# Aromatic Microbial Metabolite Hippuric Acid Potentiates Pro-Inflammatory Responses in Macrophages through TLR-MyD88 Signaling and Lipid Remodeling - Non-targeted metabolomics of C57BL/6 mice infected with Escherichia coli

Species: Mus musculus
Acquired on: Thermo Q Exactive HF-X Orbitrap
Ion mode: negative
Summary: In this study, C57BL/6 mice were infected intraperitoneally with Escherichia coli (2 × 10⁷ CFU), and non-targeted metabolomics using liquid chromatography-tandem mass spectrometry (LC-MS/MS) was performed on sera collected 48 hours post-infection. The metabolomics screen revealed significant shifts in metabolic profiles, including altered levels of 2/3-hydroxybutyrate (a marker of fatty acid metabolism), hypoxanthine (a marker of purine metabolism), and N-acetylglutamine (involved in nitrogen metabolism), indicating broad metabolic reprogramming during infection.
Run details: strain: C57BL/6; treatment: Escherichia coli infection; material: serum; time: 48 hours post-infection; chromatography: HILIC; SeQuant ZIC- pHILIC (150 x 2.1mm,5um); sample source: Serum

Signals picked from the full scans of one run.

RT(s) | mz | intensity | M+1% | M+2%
11 | 112.9856 | 2.7e6 | - | -
11 | 157.1235 | 2.3e6 | - | -
11 | 87.0452 | 1.4e6 | - | -
11 | 89.0245 | 9.1e5 | - | -
12 | 138.0197 | 2.4e6 | - | -
12 | 199.1705 | 7.2e5 | - | -
12 | 76.9701 | 6.4e5 | - | -
13 | 115.0765 | 1.8e6 | - | -
14 | 96.9698 | 6.6e5 | - | -
17 | 169.0983 | 9.0e5 | - | -
18 | 89.0245 | 8.8e5 | - | -
19 | 85.0296 | 6.7e5 | - | -
20 | 112.9857 | 2.7e6 | - | -
23 | 157.1235 | 2.4e6 | - | -
23 | 115.0765 | 1.8e6 | - | -
24 | 96.9698 | 6.7e5 | - | -
25 | 143.1078 | 2.5e6 | - | -
29 | 219.1757 | 3.9e6 | - | -
29 | 143.1078 | 2.7e6 | - | -
29 | 138.0197 | 2.5e6 | - | -
29 | 157.1235 | 2.3e6 | - | -
29 | 121.0295 | 2.0e6 | - | -
29 | 115.0765 | 2.0e6 | - | -
29 | 101.0608 | 1.5e6 | - | -
29 | 116.9286 | 6.2e5 | - | -
31 | 87.0452 | 1.4e6 | - | -
31 | 76.9701 | 5.8e5 | - | -
32 | 112.9857 | 2.8e6 | - | -
34 | 169.0983 | 8.9e5 | - | -
36 | 96.9698 | 6.5e5 | - | -
40 | 219.1756 | 3.9e6 | - | -
41 | 101.0608 | 1.4e6 | - | -
42 | 157.1234 | 2.3e6 | - | -
42 | 85.0295 | 7.2e5 | - | -
42 | 213.0155 | 3.7e5 | - | -
43 | 84.0091 | 1.4e6 | - | -
43 | 87.0452 | 1.4e6 | - | -
43 | 96.9698 | 6.8e5 | - | -
45 | 138.0197 | 2.5e6 | - | -
49 | 172.9580 | 5.7e5 | - | -
54 | 112.9856 | 2.5e6 | - | -
54 | 84.0091 | 1.5e6 | - | -
56 | 85.0296 | 6.8e5 | - | -
56 | 96.9774 | 3.5e5 | - | -
58 | 138.0197 | 2.3e6 | - | -
58 | 84.0092 | 1.5e6 | - | -
62 | 169.0983 | 8.3e5 | - | -
65 | 84.0091 | 1.6e6 | - | -
67 | 138.0197 | 2.5e6 | - | -
67 | 102.0561 | 4.3e5 | - | -
68 | 96.9698 | 6.1e5 | - | -
73 | 278.2256 | 4.3e6 | 53 | -
73 | 250.1942 | 2.7e6 | 31 | -
73 | 289.2462 | 1.9e6 | - | -
73 | 498.9309 | 1.2e6 | - | -
73 | 274.1946 | 9.7e5 | - | -
73 | 489.2783 | 8.8e5 | 28 | -
73 | 579.5008 | 4.0e5 | - | -
73 | 224.1438 | 2.3e5 | - | -
74 | 266.2255 | 4.3e6 | 38 | -
74 | 288.2386 | 3.0e6 | 42 | -
74 | 265.2175 | 2.8e6 | 11 | -
74 | 237.1864 | 2.4e6 | 38 | -
74 | 238.1941 | 2.4e6 | - | -
74 | 275.2310 | 2.3e6 | - | -
74 | 264.2097 | 2.1e6 | - | -
74 | 252.2099 | 2.0e6 | - | -
74 | 279.7352 | 1.9e6 | - | -
74 | 296.2359 | 1.9e6 | 44 | -
74 | 236.1784 | 1.9e6 | - | -
74 | 432.2217 | 1.3e6 | - | -
74 | 501.3957 | 1.3e6 | 32 | -
74 | 533.4584 | 1.2e6 | - | -
74 | 557.4585 | 1.2e6 | - | -
74 | 473.2832 | 1.2e6 | - | -
74 | 260.2072 | 1.1e6 | - | -
74 | 277.7193 | 1.1e6 | - | -
74 | 503.4116 | 1.1e6 | - | -
74 | 475.3800 | 1.1e6 | - | -
74 | 434.2375 | 9.6e5 | - | -
74 | 577.4850 | 9.5e5 | - | -
74 | 280.7429 | 8.5e5 | - | -
74 | 302.2254 | 7.9e5 | - | -
74 | 529.4268 | 7.5e5 | 28 | -
74 | 261.1864 | 7.2e5 | - | -
74 | 531.4429 | 6.2e5 | - | -
74 | 302.7271 | 6.1e5 | - | -
75 | 325.1845 | 3.7e6 | - | -
75 | 224.1785 | 2.4e6 | 27 | -
75 | 513.2759 | 2.3e6 | - | -
75 | 287.2305 | 2.1e6 | 41 | -
75 | 736.5211 | 2.1e6 | 60 | -
75 | 222.1628 | 2.0e6 | - | -
75 | 233.1838 | 1.6e6 | - | -
75 | 339.2001 | 1.6e6 | - | -
75 | 461.2499 | 1.6e6 | - | -
75 | 231.1680 | 1.4e6 | - | -
75 | 445.3329 | 1.2e6 | - | -
75 | 297.1530 | 1.1e6 | - | -
75 | 447.3488 | 1.1e6 | - | -
75 | 388.2530 | 9.2e5 | - | -
75 | 419.3175 | 8.7e5 | - | -
75 | 365.3425 | 7.7e5 | - | -
75 | 451.3796 | 7.7e5 | - | -
75 | 218.1783 | 7.2e5 | - | -
75 | 627.5000 | 6.3e5 | - | -
76 | 311.1689 | 3.1e6 | - | -
76 | 315.1371 | 1.8e6 | - | -
76 | 561.4895 | 1.8e6 | - | -
76 | 255.2654 | 1.5e6 | - | -
76 | 259.1993 | 1.4e6 | - | -
76 | 212.1784 | 1.3e6 | - | -
76 | 473.3643 | 1.1e6 | - | -
76 | 263.2020 | 1.1e6 | - | -
76 | 225.6882 | 1.1e6 | - | -
76 | 262.1940 | 9.9e5 | - | -
76 | 282.6269 | 9.4e5 | - | -
76 | 75.8098 | 9.2e5 | - | -
76 | 75.8093 | 8.5e5 | - | -
77 | 291.1246 | 4.0e6 | 37 | -
77 | 344.1539 | 2.7e6 | - | -
77 | 70.5639 | 2.5e6 | - | -
77 | 321.2437 | 2.4e6 | - | -
77 | 70.5645 | 2.2e6 | - | -
77 | 559.4743 | 1.8e6 | - | -
77 | 81.8093 | 1.8e6 | - | -
77 | 357.2805 | 1.7e6 | - | -
77 | 81.8100 | 1.6e6 | - | -
77 | 209.1549 | 1.5e6 | - | -
77 | 70.8169 | 1.4e6 | - | -
77 | 449.3642 | 1.4e6 | - | -
77 | 70.0607 | 1.4e6 | - | -
77 | 333.2567 | 1.3e6 | - | -
77 | 70.8175 | 1.2e6 | - | -
77 | 563.5052 | 1.2e6 | - | -
77 | 69.3059 | 1.0e6 | - | -
77 | 232.1759 | 9.8e5 | - | -
77 | 210.1628 | 9.6e5 | - | -
77 | 208.1470 | 8.5e5 | - | -
77 | 507.2735 | 7.1e5 | - | -
79 | 269.2129 | 3.9e6 | 31 | -
79 | 299.2594 | 2.3e6 | - | -
79 | 282.2431 | 2.0e6 | - | -
79 | 535.4741 | 2.0e6 | - | -
79 | 70.0600 | 2.0e6 | - | -
79 | 345.2438 | 1.9e6 | - | -
79 | 247.1707 | 1.9e6 | - | -
79 | 355.2647 | 1.7e6 | - | -
79 | 347.2596 | 1.3e6 | - | -
79 | 315.2332 | 1.2e6 | - | -
79 | 447.1349 | 1.1e6 | - | -
79 | 69.3054 | 1.1e6 | - | -
79 | 297.2800 | 9.0e5 | - | -
79 | 327.2544 | 8.4e5 | - | -
80 | 267.1970 | 2.4e6 | - | -
80 | 293.2127 | 2.1e6 | - | -
80 | 239.2019 | 2.0e6 | - | -
80 | 335.2233 | 1.3e6 | - | -
80 | 281.2214 | 1.3e6 | - | -
80 | 537.4899 | 1.2e6 | - | -
80 | 66.9431 | 9.5e5 | - | -
80 | 279.8808 | 9.3e5 | - | -
80 | 361.2389 | 9.1e5 | - | -
80 | 256.4245 | 7.2e5 | - | -
81 | 213.1499 | 4.7e6 | - | -
81 | 195.1392 | 2.8e6 | - | -
81 | 211.1706 | 2.3e6 | - | -
81 | 221.1549 | 2.2e6 | - | -
81 | 255.1985 | 1.0e6 | - | -
82 | 209.1185 | 3.0e6 | - | -
82 | 215.1655 | 2.7e6 | - | -
82 | 213.1863 | 1.9e6 | - | -
82 | 185.1548 | 7.5e5 | - | -
82 | 251.1295 | 6.6e5 | - | -
82 | 77.2722 | 6.1e5 | - | -
83 | 169.1235 | 4.3e6 | - | -
83 | 243.1970 | 2.0e6 | - | -
83 | 183.1392 | 1.2e6 | - | -
83 | 429.3015 | 1.1e6 | - | -
83 | 697.2933 | 8.5e5 | - | -
83 | 427.1801 | 7.2e5 | - | -
84 | 187.1341 | 3.3e6 | - | -
84 | 313.2388 | 3.0e6 | 31 | -
84 | 253.1448 | 2.2e6 | - | -
84 | 264.2095 | 6.9e5 | - | -
84 | 279.2192 | 5.9e5 | - | -
85 | 291.1968 | 4.6e6 | 22 | -
85 | 297.0476 | 2.3e6 | - | -
85 | 221.0821 | 1.5e6 | - | -
85 | 359.1869 | 1.2e6 | - | -
85 | 371.0662 | 9.7e5 | - | -
85 | 296.2359 | 8.1e5 | - | -
85 | 287.2228 | 6.7e5 | - | -
85 | 250.1454 | 5.9e5 | - | -
85 | 156.1156 | 5.7e5 | - | -
85 | 315.1372 | 5.4e5 | - | -
85 | 278.7277 | 5.1e5 | - | -
85 | 447.3486 | 4.7e5 | - | -
86 | 157.1234 | 3.8e6 | 12 | -
86 | 866.5580 | 3.3e6 | 54 | 17
86 | 349.2388 | 2.0e6 | 27 | -
86 | 846.5886 | 1.3e6 | - | -
86 | 311.2233 | 1.3e6 | - | -
86 | 253.2115 | 8.9e5 | - | -
86 | 167.1078 | 8.5e5 | - | -
86 | 840.5415 | 6.2e5 | - | -
86 | 281.2222 | 5.5e5 | - | -
86 | 449.3043 | 4.7e5 | - | -
86 | 196.1470 | 4.4e5 | - | -
86 | 165.0921 | 3.9e5 | - | -
86 | 353.2337 | 3.5e5 | - | -
86 | 183.1028 | 3.4e5 | - | -
88 | 143.1078 | 4.5e6 | - | -
88 | 818.5579 | 4.3e6 | 54 | -
88 | 155.1078 | 2.3e6 | - | -
88 | 279.1242 | 2.0e6 | 21 | -
88 | 842.5577 | 1.8e6 | - | -
88 | 205.1599 | 1.5e6 | - | -
88 | 200.1294 | 1.1e6 | - | -
88 | 498.2901 | 8.8e5 | - | -
88 | 844.5726 | 8.6e5 | 45 | -
88 | 697.4828 | 5.7e5 | - | -
88 | 85.9996 | 5.6e5 | - | -
88 | 419.2939 | 5.6e5 | - | -
88 | 260.2069 | 5.3e5 | - | -
88 | 473.2830 | 5.0e5 | - | -
88 | 449.3640 | 4.2e5 | - | -
88 | 255.1608 | 3.9e5 | - | -
88 | 75.8098 | 3.8e5 | - | -
88 | 296.2678 | 3.3e5 | - | -
89 | 223.0286 | 4.7e6 | - | -
89 | 240.0596 | 1.3e6 | - | -
89 | 241.0567 | 9.3e5 | - | -
89 | 185.1184 | 7.2e5 | - | -
89 | 257.1762 | 5.7e5 | - | -
89 | 149.0095 | 5.6e5 | - | -
89 | 225.0255 | 5.2e5 | - | -
89 | 233.1550 | 5.1e5 | - | -
89 | 299.1868 | 4.9e5 | - | -
89 | 213.0155 | 3.6e5 | - | -
89 | 433.3326 | 3.3e5 | - | -
89 | 871.5916 | 2.4e5 | - | -
90 | 224.0282 | 7.7e5 | - | -
90 | 568.2689 | 7.6e5 | - | -
90 | 248.0803 | 5.0e5 | - | -
90 | 154.1000 | 3.7e5 | - | -
90 | 207.1028 | 3.3e5 | - | -
90 | 431.3171 | 2.5e5 | - | -
91 | 619.2901 | 3.0e6 | 36 | -
91 | 361.2025 | 2.4e6 | 30 | -
91 | 363.2182 | 8.3e5 | - | -
91 | 113.0972 | 6.6e5 | - | -
91 | 544.2690 | 6.6e5 | - | -
91 | 280.2278 | 4.4e5 | - | -
91 | 144.1111 | 3.6e5 | - | -
91 | 312.2264 | 3.5e5 | - | -
91 | 279.8807 | 3.3e5 | - | -
91 | 503.4114 | 3.1e5 | - | -
92 | 159.1027 | 2.3e6 | - | -
92 | 843.5608 | 9.6e5 | - | -
92 | 186.1137 | 8.4e5 | - | -
92 | 142.6016 | 7.0e5 | - | -
92 | 253.2263 | 7.0e5 | - | -
92 | 196.0253 | 4.0e5 | - | -
92 | 282.6270 | 2.9e5 | - | -
92 | 195.1028 | 2.8e5 | - | -
92 | 413.3067 | 2.6e5 | - | -
92 | 170.9970 | 2.6e5 | - | -
93 | 142.0999 | 2.6e6 | - | -
93 | 255.2257 | 1.8e6 | - | -
93 | 285.2073 | 1.6e6 | 19 | -
93 | 220.1790 | 8.4e5 | - | -
93 | 405.2652 | 4.8e5 | - | -
93 | 847.5918 | 4.7e5 | - | -
93 | 321.0441 | 4.3e5 | - | -
93 | 445.2964 | 4.3e5 | - | -
93 | 225.1136 | 4.0e5 | - | -
93 | 299.0264 | 3.9e5 | - | -
93 | 763.5623 | 3.1e5 | - | -
93 | 201.1134 | 2.7e5 | - | -
93 | 277.8799 | 2.3e5 | - | -
93 | 77.2722 | 2.1e5 | - | -
93 | 167.0378 | 2.1e5 | - | -
94 | 165.0409 | 3.3e6 | - | -
95 | 820.5675 | 5.5e5 | 37 | -
95 | 894.5890 | 3.7e5 | - | -
96 | 498.2634 | 1.0e6 | - | -
96 | 255.2269 | 9.4e5 | - | -
96 | 87.0088 | 5.1e5 | - | -
96 | 97.0659 | 2.4e5 | - | -
96 | 273.1352 | 2.2e5 | - | -
96 | 179.1078 | 2.2e5 | - | -
98 | 219.1757 | 4.1e6 | - | -
98 | 172.9914 | 3.7e6 | - | -
98 | 78.9589 | 7.5e5 | - | -
98 | 169.0871 | 3.9e5 | - | -
98 | 392.2893 | 3.7e5 | - | -
98 | 317.1606 | 2.2e5 | - | -
99 | 501.2826 | 2.0e6 | - | -
99 | 283.1914 | 4.7e5 | - | -
99 | 227.1292 | 4.6e5 | - | -
100 | 482.2399 | 1.4e6 | - | -
100 | 171.1028 | 7.0e5 | - | -
100 | 99.0452 | 6.4e5 | - | -
100 | 107.0502 | 5.3e5 | - | -
100 | 299.1505 | 3.6e5 | - | -
100 | 210.1628 | 2.3e5 | - | -
101 | 78.9590 | 2.6e6 | - | -
101 | 265.1482 | 9.8e5 | - | -
101 | 484.2599 | 8.6e5 | - | -
101 | 536.2792 | 4.3e5 | 51 | -
101 | 279.7352 | 3.5e5 | - | -
101 | 211.0978 | 3.0e5 | - | -
101 | 177.0922 | 2.8e5 | - | -
101 | 281.2884 | 2.4e5 | - | -
102 | 391.2859 | 1.5e6 | - | -
102 | 185.0820 | 1.1e6 | - | -
102 | 182.0461 | 9.7e5 | - | -
102 | 534.2818 | 8.3e5 | - | -
102 | 166.9938 | 6.0e5 | - | -
102 | 527.2872 | 2.2e5 | - | -
103 | 157.0870 | 6.6e5 | - | -
103 | 333.2075 | 5.5e5 | - | -
103 | 486.3446 | 3.8e5 | - | -
103 | 564.3106 | 2.5e5 | - | -
103 | 244.9085 | 2.2e5 | - | -
104 | 152.9959 | 2.0e6 | - | -
104 | 478.2946 | 1.7e6 | 43 | -
104 | 514.2852 | 1.6e6 | 27 | -
104 | 155.0714 | 7.7e5 | - | -
105 | 496.2817 | 1.8e6 | - | -
105 | 523.3608 | 1.8e6 | 21 | -
105 | 141.0922 | 1.2e6 | - | -
105 | 481.3136 | 7.3e5 | - | -
105 | 607.3461 | 6.0e5 | - | -
105 | 331.1918 | 4.7e5 | - | -
105 | 113.0608 | 4.6e5 | - | -
105 | 241.1084 | 3.9e5 | - | -
105 | 509.2634 | 3.6e5 | - | -
105 | 199.0977 | 3.5e5 | - | -
105 | 281.2127 | 3.2e5 | - | -
105 | 483.2431 | 2.7e5 | - | -
105 | 152.0678 | 2.7e5 | - | -
105 | 145.5871 | 2.3e5 | - | -
105 | 610.3739 | 2.3e5 | - | -
105 | 65.0420 | 2.3e5 | - | -
107 | 117.0710 | 2.6e6 | 12 | -
107 | 534.7832 | 6.6e5 | - | -
107 | 163.0402 | 4.4e5 | - | -
107 | 109.3181 | 2.7e5 | - | -
107 | 65.0415 | 2.4e5 | - | -
107 | 246.9054 | 2.1e5 | - | -
108 | 345.2075 | 2.3e6 | 26 | -
108 | 507.2524 | 1.6e6 | - | -
108 | 300.1819 | 9.5e5 | - | -
108 | 365.2337 | 9.0e5 | 22 | -
108 | 447.2888 | 5.9e5 | - | -
108 | 173.1013 | 5.7e5 | - | -
108 | 491.2979 | 5.1e5 | - | -
108 | 217.1083 | 4.1e5 | - | -
108 | 146.0909 | 3.9e5 | - | -
108 | 377.2702 | 3.9e5 | - | -
108 | 499.2667 | 3.4e5 | - | -
108 | 436.2836 | 3.4e5 | - | -
108 | 187.0977 | 3.3e5 | - | -
108 | 513.2826 | 3.2e5 | - | -
108 | 339.1999 | 3.0e5 | - | -
108 | 242.0495 | 2.7e5 | - | -
108 | 69.8157 | 2.1e5 | - | -
109 | 492.3104 | 3.9e6 | 24 | -
109 | 152.9959 | 3.4e6 | - | -
109 | 480.3103 | 2.5e6 | - | -
109 | 542.3262 | 2.1e6 | 31 | -
109 | 566.3263 | 2.0e6 | 32 | -
109 | 602.3113 | 1.9e6 | 34 | -
109 | 606.3441 | 1.1e6 | - | -
109 | 267.1241 | 9.9e5 | - | -
109 | 96.9697 | 8.8e5 | - | -
109 | 508.3417 | 6.1e5 | - | -
109 | 504.3104 | 6.1e5 | - | -
109 | 203.0928 | 4.9e5 | - | -
109 | 108.8142 | 3.7e5 | - | -
109 | 349.1425 | 3.2e5 | - | -
109 | 108.3114 | 2.6e5 | - | -
109 | 139.0230 | 2.1e5 | - | -
110 | 488.2791 | 4.4e6 | 23 | 5
110 | 115.0764 | 4.1e6 | 6 | -
110 | 461.2687 | 3.9e6 | 24 | -
110 | 180.0194 | 3.3e6 | 11 | -
110 | 483.2525 | 2.0e6 | - | -
110 | 570.3425 | 1.2e6 | - | -
110 | 492.2504 | 1.1e6 | 30 | -
110 | 508.2605 | 1.1e6 | - | -
110 | 550.3160 | 8.3e5 | - | -
110 | 133.0583 | 6.5e5 | - | -
110 | 497.2850 | 5.6e5 | - | -
110 | 564.3315 | 5.2e5 | - | -
110 | 305.1431 | 4.6e5 | - | -
110 | 140.0843 | 4.5e5 | - | -
110 | 254.1166 | 4.1e5 | - | -
